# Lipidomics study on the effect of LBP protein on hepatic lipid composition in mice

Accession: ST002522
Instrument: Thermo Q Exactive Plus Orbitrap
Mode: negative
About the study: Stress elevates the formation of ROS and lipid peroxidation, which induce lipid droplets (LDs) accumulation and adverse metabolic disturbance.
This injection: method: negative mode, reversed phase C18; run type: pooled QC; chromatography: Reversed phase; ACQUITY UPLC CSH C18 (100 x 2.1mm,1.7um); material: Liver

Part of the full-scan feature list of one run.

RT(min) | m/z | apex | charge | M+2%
20.29 | 204.9386 | 1.4e5 | - | -
20.29 | 412.8495 | 1.2e5 | 1 | -
20.29 | 364.8752 | 1.2e5 | - | -
20.29 | 208.9528 | 1.1e5 | - | -
20.29 | 271.9193 | 9.8e4 | - | -
20.29 | 416.8445 | 8.1e4 | - | -
20.32 | 299.9169 | 5.3e5 | 1 | -
20.32 | 377.0832 | 2.5e5 | 1 | 28
20.32 | 429.8568 | 1.2e5 | - | -
20.32 | 218.9815 | 9.3e4 | - | -
20.34 | 493.8496 | 1.9e5 | 1 | 39
20.34 | 296.8881 | 1.6e5 | - | -
20.34 | 341.1065 | 1.6e5 | - | -
20.34 | 502.8466 | 1.0e5 | - | -
20.34 | 427.8595 | 9.3e4 | - | -
20.34 | 497.8441 | 8.3e4 | - | -
20.36 | 500.8494 | 1.4e5 | - | -
20.36 | 298.8852 | 1.1e5 | - | -
20.36 | 629.8248 | 8.2e4 | - | -
20.39 | 306.9170 | 6.1e5 | - | -
20.39 | 588.6877 | 5.1e5 | - | -
20.39 | 586.6855 | 2.5e5 | - | -
20.39 | 587.6869 | 1.9e5 | - | -
20.39 | 376.9007 | 1.6e5 | - | -
20.39 | 568.8368 | 1.6e5 | - | -
20.39 | 561.8373 | 1.4e5 | - | -
20.39 | 432.8624 | 1.4e5 | - | -
20.39 | 636.8240 | 1.2e5 | - | -
20.39 | 398.8521 | 1.2e5 | - | -
20.39 | 240.9269 | 1.1e5 | - | -
20.39 | 362.7338 | 1.0e5 | - | -
20.39 | 704.8105 | 9.4e4 | - | -
20.39 | 496.7518 | 8.7e4 | - | -
20.39 | 552.8179 | 8.2e4 | - | -
20.39 | 434.8592 | 8.2e4 | - | -
20.41 | 439.8855 | 4.6e5 | - | -
20.41 | 401.9229 | 1.4e5 | - | -
20.41 | 526.8509 | 1.1e5 | - | -
20.41 | 392.8536 | 1.0e5 | - | -
20.41 | 394.8504 | 8.5e4 | - | -
20.43 | 387.1119 | 3.8e5 | - | -
20.43 | 402.8823 | 3.5e5 | - | -
20.43 | 371.8984 | 3.3e5 | - | -
20.43 | 455.0990 | 2.3e5 | 1 | -
20.43 | 334.8953 | 1.0e5 | - | -
20.46 | 404.8791 | 1.9e5 | 1 | 59
20.46 | 523.0859 | 1.7e5 | - | -
20.48 | 435.8911 | 7.4e5 | 1 | 9
20.48 | 510.8780 | 6.6e5 | 1 | 32
20.48 | 578.8657 | 6.5e5 | - | -
20.48 | 442.8910 | 6.5e5 | 1 | 30
20.48 | 503.8783 | 6.1e5 | 1 | 9
20.48 | 374.9040 | 5.2e5 | 1 | -
20.48 | 646.8529 | 4.9e5 | 1 | 34
20.48 | 507.8724 | 3.5e5 | - | -
20.48 | 238.9299 | 3.4e5 | - | -
20.48 | 308.9140 | 1.8e5 | - | -
20.48 | 711.8341 | 1.6e5 | - | -
20.48 | 594.8394 | 1.4e5 | - | -
20.48 | 469.9108 | 1.3e5 | - | -
20.48 | 534.8259 | 1.2e5 | - | -
20.48 | 466.8389 | 1.0e5 | - | -
20.48 | 470.8693 | 9.4e4 | - | -
20.48 | 602.8136 | 9.3e4 | - | -
20.48 | 538.8564 | 8.9e4 | - | -
20.48 | 443.8624 | 8.8e4 | - | -
20.48 | 472.8665 | 8.7e4 | - | -
20.48 | 606.8437 | 8.1e4 | - | -
20.50 | 714.8397 | 3.9e5 | - | -
20.50 | 639.8530 | 3.2e5 | - | -
20.50 | 782.8267 | 3.1e5 | - | -
20.50 | 580.8630 | 2.5e5 | - | -
20.50 | 707.8400 | 2.4e5 | - | -
20.50 | 643.8474 | 2.4e5 | - | -
20.50 | 575.8602 | 2.4e5 | - | -
20.50 | 333.9358 | 1.6e5 | - | -
20.50 | 716.8382 | 1.4e5 | - | -
20.50 | 537.8987 | 1.4e5 | - | -
20.50 | 605.8846 | 1.2e5 | - | -
20.50 | 784.8254 | 1.1e5 | - | -
20.52 | 571.8657 | 3.6e5 | 1 | -
20.52 | 852.8134 | 9.0e4 | - | -
20.52 | 911.8009 | 8.6e4 | - | -
20.55 | 802.5559 | 7.7e5 | 1 | -
20.55 | 766.5348 | 4.8e5 | 1 | -
20.55 | 850.5555 | 4.7e5 | - | -
20.55 | 826.5559 | 4.6e5 | 1 | -
20.55 | 828.5709 | 4.6e5 | - | -
20.55 | 804.5710 | 4.5e5 | 1 | -
20.55 | 885.5451 | 4.3e5 | 1 | -
20.55 | 830.5867 | 3.9e5 | - | -
20.55 | 738.5040 | 3.0e5 | - | -
20.55 | 762.5025 | 2.9e5 | - | -
20.55 | 249.9621 | 1.4e5 | - | -
20.55 | 834.5222 | 1.4e5 | - | -
20.55 | 301.5405 | 8.7e4 | - | -
20.57 | 764.5188 | 2.9e5 | - | -
20.57 | 385.9364 | 2.7e5 | - | -
20.57 | 454.9241 | 1.5e5 | - | -
20.59 | 694.6317 | 2.4e5 | - | -
20.59 | 692.6156 | 1.8e5 | - | -
20.59 | 393.8911 | 1.1e5 | - | -
20.59 | 543.8706 | 1.0e5 | - | -
20.59 | 776.5391 | 9.2e4 | - | -
20.59 | 679.8450 | 9.1e4 | - | -
20.62 | 1064.8047 | 1.6e5 | - | -
20.62 | 392.8932 | 1.4e5 | - | -
20.62 | 779.8219 | 1.3e5 | - | -
20.62 | 843.8132 | 1.0e5 | - | -
20.62 | 747.8323 | 1.0e5 | - | -
20.62 | 611.8580 | 9.2e4 | - | -
20.64 | 860.8429 | 7.7e5 | 1 | -
20.64 | 740.8424 | 5.8e5 | 1 | 10
20.64 | 928.8300 | 4.9e5 | 1 | -
20.64 | 808.8301 | 3.7e5 | - | -
20.64 | 802.8115 | 3.1e5 | - | -
20.64 | 996.8179 | 2.8e5 | - | -
20.64 | 876.8171 | 2.4e5 | 1 | -
20.64 | 730.8221 | 2.3e5 | - | -
20.64 | 850.8141 | 1.9e5 | - | -
20.64 | 944.8038 | 1.8e5 | - | -
20.64 | 938.7873 | 1.8e5 | - | -
20.64 | 934.7841 | 1.7e5 | - | -
20.64 | 775.8273 | 1.4e5 | - | -
20.64 | 918.8017 | 1.3e5 | - | -
20.64 | 1012.7913 | 1.2e5 | - | -
20.64 | 990.7996 | 1.0e5 | - | -
20.64 | 690.8750 | 9.3e4 | - | -
20.64 | 766.8514 | 9.3e4 | - | -
20.64 | 818.7874 | 9.0e4 | - | -
20.64 | 651.8680 | 8.7e4 | - | -
20.64 | 912.7872 | 8.4e4 | - | -
20.64 | 815.8185 | 8.3e4 | - | -
20.66 | 604.8684 | 7.9e5 | - | -
20.66 | 786.8386 | 4.0e5 | - | -
20.66 | 526.8650 | 2.2e5 | - | -
20.66 | 798.8087 | 2.1e5 | - | -
20.66 | 770.8610 | 1.5e5 | - | -
20.66 | 826.8501 | 1.0e5 | - | -
20.66 | 515.8929 | 1.0e5 | - | -
20.66 | 735.8300 | 1.0e5 | - | -
20.66 | 606.8688 | 1.0e5 | - | -
20.66 | 756.8175 | 9.8e4 | - | -
20.66 | 1080.7773 | 9.4e4 | - | -
20.68 | 870.7989 | 2.8e5 | - | -
20.68 | 634.8870 | 2.8e5 | 1 | -
20.68 | 866.7967 | 2.1e5 | - | -
20.68 | 922.8128 | 1.5e5 | - | -
20.68 | 692.8508 | 1.3e5 | - | -
20.68 | 828.8241 | 1.0e5 | - | -
20.68 | 847.8080 | 1.0e5 | - | -
20.68 | 758.8625 | 8.8e4 | - | -
20.71 | 672.8555 | 7.0e5 | 1 | 8
20.71 | 598.8503 | 6.2e5 | - | -
20.71 | 400.9065 | 3.3e5 | - | -
20.71 | 854.8259 | 2.9e5 | 1 | -
20.71 | 458.8772 | 2.5e5 | - | -
20.71 | 594.8516 | 2.1e5 | - | -
20.71 | 384.8592 | 1.4e5 | - | -
20.71 | 363.9401 | 1.3e5 | - | -
20.71 | 624.8642 | 1.3e5 | - | -
20.71 | 844.7991 | 1.1e5 | - | -
20.71 | 760.8367 | 1.1e5 | - | -
20.71 | 1006.7736 | 1.1e5 | - | -
20.71 | 688.8298 | 1.0e5 | - | -
20.71 | 1002.7715 | 9.9e4 | - | -
20.71 | 892.7929 | 9.2e4 | - | -
20.71 | 882.7713 | 9.1e4 | - | -
20.73 | 536.8806 | 7.9e5 | - | -
20.73 | 582.8774 | 7.8e5 | 1 | -
20.73 | 468.8935 | 6.6e5 | - | -
20.73 | 650.8645 | 5.9e5 | - | -
20.73 | 718.8514 | 5.2e5 | 1 | -
20.73 | 734.8243 | 4.4e5 | - | -
20.73 | 566.8999 | 2.8e5 | 1 | 19
20.73 | 498.9125 | 2.7e5 | - | -
20.73 | 332.9196 | 2.1e5 | - | -
20.73 | 662.8360 | 1.9e5 | - | -
20.73 | 702.8744 | 1.8e5 | 1 | -
20.73 | 776.8117 | 1.3e5 | 1 | -
20.73 | 386.9372 | 1.1e5 | - | -
20.73 | 787.8413 | 9.7e4 | - | -
20.73 | 950.7602 | 9.4e4 | - | -
20.73 | 364.9357 | 9.1e4 | - | -
20.73 | 838.8475 | 8.1e4 | - | -
20.75 | 326.9011 | 5.4e5 | 1 | -
20.75 | 666.8373 | 5.0e5 | 1 | 12
20.75 | 430.9253 | 2.8e5 | - | -
20.75 | 390.8892 | 2.3e5 | - | -
20.75 | 750.7975 | 1.1e5 | - | -
20.75 | 475.8835 | 1.0e5 | - | -
20.75 | 264.9326 | 8.5e4 | - | -
20.77 | 362.9384 | 6.4e5 | - | -
20.77 | 462.8754 | 5.9e5 | - | -
20.77 | 254.9150 | 3.6e5 | - | -
20.77 | 614.8239 | 1.1e5 | - | -
20.77 | 620.8426 | 9.5e4 | - | -
20.77 | 336.9394 | 8.6e4 | - | -
20.80 | 530.8624 | 5.6e5 | - | -
20.80 | 322.9020 | 2.7e5 | - | -
